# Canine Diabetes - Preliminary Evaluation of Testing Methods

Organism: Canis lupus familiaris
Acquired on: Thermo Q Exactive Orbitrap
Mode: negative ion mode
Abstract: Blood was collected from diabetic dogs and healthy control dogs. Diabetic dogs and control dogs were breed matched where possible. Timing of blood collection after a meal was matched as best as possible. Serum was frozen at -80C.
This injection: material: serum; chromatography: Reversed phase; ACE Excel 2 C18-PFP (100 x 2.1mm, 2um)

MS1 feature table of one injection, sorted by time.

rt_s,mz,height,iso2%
516,249.088,4.6e5,-
516,232.028,2.3e5,24
516,283.119,1.9e5,-
516,186.113,8.2e4,-
517,375.111,1.7e5,-
517,129.976,1.1e5,-
517,197.963,8.4e4,-
518,347.135,1.2e5,-
518,277.033,8.0e4,-
518,361.223,2.3e5,-
519,93.007,9.6e4,-
519,344.081,7.6e4,-
520,192.066,6.9e5,-
520,254.994,2.2e5,4
520,107.049,8.7e4,-
521,98.024,8.5e4,-
522,246.992,9.3e4,-
522,98.024,8.7e4,-
522,145.087,7.3e4,-
522,194.082,8.7e4,-
523,361.223,6.1e5,3
523,193.035,2.1e5,-
523,217.017,1.0e5,-
523,239.997,9.6e4,-
523,172.040,3.1e5,-
523,185.082,1.3e5,-
523,190.051,4.4e5,-
523,93.007,1.0e5,-
523,530.279,8.0e4,-
524,217.108,2.0e5,-
524,233.043,5.0e5,2
524,295.013,1.4e5,-
524,147.045,1.3e5,-
524,223.014,1.2e5,31
524,157.087,9.4e4,-
524,387.202,9.4e4,-
524,261.134,7.4e4,-
524,248.095,1.1e5,-
525,127.076,8.0e4,-
526,269.010,1.2e5,-
526,228.994,9.3e4,-
526,186.113,1.0e5,-
526,274.070,3.2e5,-
526,336.040,8.7e4,-
527,175.959,1.8e5,-
527,530.279,1.7e5,8
527,279.044,1.1e5,-
527,168.030,1.7e5,-
528,232.915,1.1e5,-
528,304.914,1.5e5,-
528,164.927,6.8e5,-
528,151.040,5.0e5,-
529,298.984,2.6e5,5
529,360.955,8.7e4,-
529,347.135,8.0e4,-
530,166.924,2.1e5,-
530,93.007,9.6e4,-
531,164.957,1.4e5,-
532,200.129,2.0e5,-
532,207.012,8.4e4,-
532,299.065,2.6e5,-
532,201.113,1.0e5,-
532,195.066,2.7e5,-
533,135.045,1.7e5,-
533,92.928,7.8e4,-
533,159.103,2.3e5,-
533,374.128,9.9e4,-
533,203.002,6.0e5,5
533,261.134,4.0e5,-
533,280.993,7.3e4,-
533,282.991,7.2e4,-
534,236.093,6.9e5,-
534,175.097,1.6e5,-
534,246.088,8.1e4,-
535,351.156,7.7e4,-
535,98.024,8.2e4,-
535,289.166,1.2e5,-
536,361.223,2.2e5,-
536,163.040,6.2e5,-
536,332.117,1.5e5,-
536,227.054,8.9e4,-
537,93.007,9.9e4,-
537,291.091,2.1e5,4
538,185.082,1.0e5,-
539,93.007,8.9e4,-
539,104.954,2.0e5,-
540,231.124,1.0e5,-
540,259.028,7.8e4,-
540,289.039,8.3e4,-
541,361.223,6.9e5,-
541,173.082,1.1e5,-
541,98.024,8.4e4,-
543,203.129,1.0e5,-
544,244.059,1.5e5,-
544,157.087,9.2e4,-
544,199.097,1.2e5,-
545,93.007,1.0e5,-
545,453.177,7.2e4,-
545,385.150,7.2e4,-
546,145.087,3.1e5,-
546,273.007,8.3e4,-
547,387.166,1.5e5,-
547,166.051,8.1e4,-
548,253.017,2.0e5,4
549,231.077,4.1e5,-
549,180.067,7.7e4,-
550,334.133,1.8e5,-
550,92.025,1.7e5,-
550,333.155,3.1e5,-
550,219.114,6.2e5,-
550,164.035,5.9e5,-
550,203.129,8.1e4,-
550,541.265,1.3e5,-
550,432.179,8.9e4,29
551,241.108,1.1e5,-
551,387.166,2.4e5,-
551,319.130,9.1e4,-
552,313.081,3.5e5,-
552,375.051,8.0e4,-
552,200.129,3.3e5,-
553,159.103,9.7e4,-
553,243.123,2.8e5,-
553,418.138,1.1e5,-
553,363.166,9.3e4,-
553,291.090,8.5e4,-
553,96.960,8.4e4,-
553,308.021,2.1e5,-
553,271.050,2.1e5,-
553,215.033,1.3e5,-
553,119.947,1.2e5,-
553,277.067,1.2e5,-
553,93.007,1.0e5,-
554,88.988,1.5e5,-
554,262.025,2.1e5,27
554,347.124,1.1e5,-
554,211.007,7.4e4,-
554,334.024,2.0e5,-
554,340.041,1.2e5,-
554,88.988,1.5e5,-
554,197.963,1.0e5,-
555,248.960,1.8e5,-
555,512.268,1.5e5,-
555,146.966,7.8e4,-
555,218.979,2.4e5,-
555,514.284,2.3e5,8
556,88.988,1.8e5,-
557,213.074,7.2e4,-
557,541.265,8.3e4,-
557,98.024,7.7e4,-
558,232.995,1.9e5,10
559,357.101,1.3e5,-
559,88.988,2.0e5,-
559,259.119,9.4e4,-
559,201.023,8.9e4,-
559,177.059,8.8e4,-
560,206.952,3.1e5,35
560,199.097,1.1e5,-
561,286.073,3.6e5,4
561,89.043,1.2e5,-
561,348.043,8.1e4,-
561,197.082,1.4e5,-
561,93.007,1.1e5,-
561,276.044,7.6e4,-
562,243.124,1.5e5,-
563,242.943,6.0e5,-
563,200.093,2.6e5,-
563,328.965,7.6e4,-
563,334.982,7.3e4,-
564,119.050,3.1e5,-
564,178.949,1.2e5,-
564,263.129,1.0e5,-
564,266.994,2.5e5,-
564,196.007,1.4e5,-
564,411.073,1.0e5,-
564,295.155,1.1e5,-
564,93.007,9.6e4,-
565,158.979,2.0e5,-
565,514.284,1.0e5,4
565,310.931,1.2e5,-
565,88.988,1.8e5,-
566,197.082,1.1e5,-
567,343.085,8.8e4,-
567,214.145,3.9e5,-
568,182.988,3.3e5,-
568,228.994,8.9e4,-
568,343.212,2.6e5,-
569,98.024,7.8e4,-
570,227.092,2.2e5,-
570,411.239,2.5e5,4
570,401.210,1.0e5,32
570,230.085,8.5e4,-
571,385.162,2.4e5,-
572,93.007,9.9e4,-
572,269.103,8.6e4,-
572,245.012,1.2e5,-
573,245.139,1.8e5,-
574,242.997,1.2e5,-
574,93.007,9.2e4,-
574,170.944,8.8e4,-
575,221.079,1.4e5,-
575,243.124,1.4e5,-
575,225.077,1.5e5,-
575,157.087,1.4e5,-
576,93.007,9.3e4,-
577,409.223,1.4e5,-
577,227.002,2.2e5,-
577,399.194,1.0e5,35
578,194.046,5.8e5,-
578,119.947,1.3e5,-
578,343.212,1.2e5,-
579,453.176,1.4e5,-
579,179.071,7.8e4,-
580,129.976,1.4e5,-
580,93.007,8.8e4,-
581,159.103,4.2e5,-
581,167.129,1.4e5,-
582,237.113,1.6e5,-
582,102.957,5.2e5,-
582,189.113,8.2e4,-
582,422.139,7.4e4,-
583,180.900,1.1e5,-
585,273.044,2.2e5,6
585,171.103,8.2e4,-
585,259.097,9.2e4,-
585,243.160,7.7e4,-
587,93.007,9.7e4,-
588,387.166,1.2e5,-
588,258.916,7.9e4,-
589,253.098,7.9e4,-
590,88.988,4.0e5,-
590,109.041,1.8e5,-
590,122.036,1.3e5,-
590,88.004,1.2e5,-
590,136.052,1.0e5,-
590,107.036,1.0e5,-
590,110.036,8.4e4,-
590,107.025,7.2e4,-
590,98.024,8.4e4,-
590,343.085,1.7e5,-
591,243.033,1.2e5,-
591,146.966,8.5e4,-
591,223.095,2.1e5,-
591,140.986,1.3e5,-
591,274.112,9.4e4,-
592,92.025,2.3e5,-
593,343.212,1.6e5,-
593,407.207,6.0e5,4
593,397.179,2.9e5,31
593,475.194,1.1e5,-
593,214.145,1.6e5,-
594,211.098,1.9e5,-
594,229.062,2.8e5,-
594,215.039,1.3e5,-
594,183.066,7.4e4,-
595,207.069,3.1e5,6
595,213.023,2.2e5,-
595,225.113,1.5e5,-
595,443.156,1.3e5,7
596,343.212,1.8e5,-
596,235.095,8.4e4,-
596,88.988,2.8e5,-
598,347.125,3.4e5,-
598,209.037,3.1e5,-
598,199.008,1.4e5,39
598,241.108,1.3e5,-
598,305.088,1.3e5,-
598,146.923,9.1e4,-
598,178.051,4.6e5,-
598,226.027,2.1e5,-
598,134.061,1.4e5,-
598,277.024,1.2e5,-
598,257.139,9.5e4,-
598,192.928,8.6e4,-
598,199.097,8.2e4,-
598,93.007,1.0e5,-
598,140.043,4.5e5,-
599,205.012,1.2e5,-
599,301.063,1.1e5,-
599,239.091,8.9e4,-
599,222.002,8.5e4,-
599,582.271,1.0e5,-
599,444.157,7.4e4,-
599,93.034,1.1e5,-
599,214.145,5.5e5,-
599,255.160,2.1e5,-
599,340.075,2.1e5,-
599,400.048,8.5e4,-
600,478.064,1.7e5,-
600,660.342,1.5e5,-
600,817.392,1.1e5,-
600,405.992,4.6e5,-
600,350.111,1.4e5,-
600,495.271,7.9e4,-
600,107.050,4.2e5,-
600,407.988,2.8e5,-
600,309.007,1.6e5,-
600,206.354,1.3e5,-
600,326.125,4.9e5,-
600,886.336,3.0e5,17
600,880.318,2.7e5,10
600,651.141,1.0e5,25
601,378.095,3.9e5,-
601,222.113,3.1e5,-
601,645.197,3.0e5,-
601,164.836,2.9e5,-
601,213.113,2.3e5,-
601,426.049,1.6e5,-
601,651.215,1.4e5,-
601,205.733,1.1e5,-
601,400.078,9.8e4,-
601,280.608,9.5e4,-
601,406.994,8.2e4,-
601,279.624,8.1e4,-
601,155.071,7.5e4,-
601,338.078,6.7e5,-
601,365.096,2.3e5,-
601,283.117,9.4e4,-
601,319.095,7.8e4,-
601,193.090,2.2e5,-
601,367.213,1.9e5,-
601,376.107,1.6e5,-
601,364.163,9.1e4,-
601,416.094,4.4e5,-
601,228.160,3.4e5,-
601,211.097,7.7e4,-
601,406.065,7.3e4,-
602,173.118,4.9e5,-
602,152.072,1.3e5,-
602,319.130,5.2e5,2
602,239.092,2.4e5,-
602,152.047,8.2e4,-
602,109.041,2.3e5,-
602,122.036,1.5e5,-
602,145.052,1.4e5,-
602,163.062,1.1e5,-
602,148.052,1.0e5,-
602,124.052,8.4e4,-
602,125.036,7.9e4,-
602,269.139,1.3e5,-
602,229.144,9.3e4,-
603,88.988,5.5e5,-
603,107.036,1.4e5,-
603,136.052,1.4e5,-
603,88.004,1.2e5,-
603,110.036,9.6e4,-
603,134.036,9.3e4,-
603,107.025,8.8e4,-
603,243.066,1.1e5,-
603,232.101,1.1e5,-
604,347.244,2.7e5,-
604,405.192,3.0e5,5
604,395.163,2.6e5,31
604,473.179,9.0e4,-
605,178.051,2.1e5,-
605,178.949,1.1e5,-
605,415.197,1.1e5,-
605,253.017,1.1e5,-
605,357.101,3.1e5,4
605,304.914,1.2e5,-
606,242.943,5.3e5,-
606,164.927,5.2e5,-
606,180.973,3.7e5,-
606,213.113,1.1e5,-
606,355.140,2.3e5,-
607,88.988,3.5e5,-
607,175.959,1.6e5,-
607,164.957,1.0e5,-
608,213.023,3.5e5,-
608,122.036,1.0e5,-
608,102.957,5.1e5,-
608,166.924,1.7e5,-
608,170.944,8.1e4,-
608,690.316,7.4e4,-
609,89.024,2.7e5,-
609,244.907,7.4e4,-
609,240.913,5.9e5,64
610,88.988,4.2e5,-
610,276.127,7.7e4,-
611,273.088,7.4e4,-
612,310.931,1.1e5,-
613,223.097,8.7e4,-
614,409.223,9.7e4,-
614,347.244,1.9e5,-
614,407.008,8.2e4,-
615,159.103,3.5e5,-
615,414.169,9.9e4,35
615,424.198,7.2e4,-
617,138.020,2.5e5,-
617,197.029,2.0e5,-
618,259.028,1.8e5,5
618,319.130,1.3e5,-
618,213.113,1.2e5,-
618,185.118,8.3e4,-
619,75.008,7.7e4,-
619,232.915,1.0e5,-
619,271.155,1.4e5,-
619,92.928,7.4e4,-
620,225.113,3.8e5,-
620,186.056,3.9e5,-
620,437.216,6.2e5,4
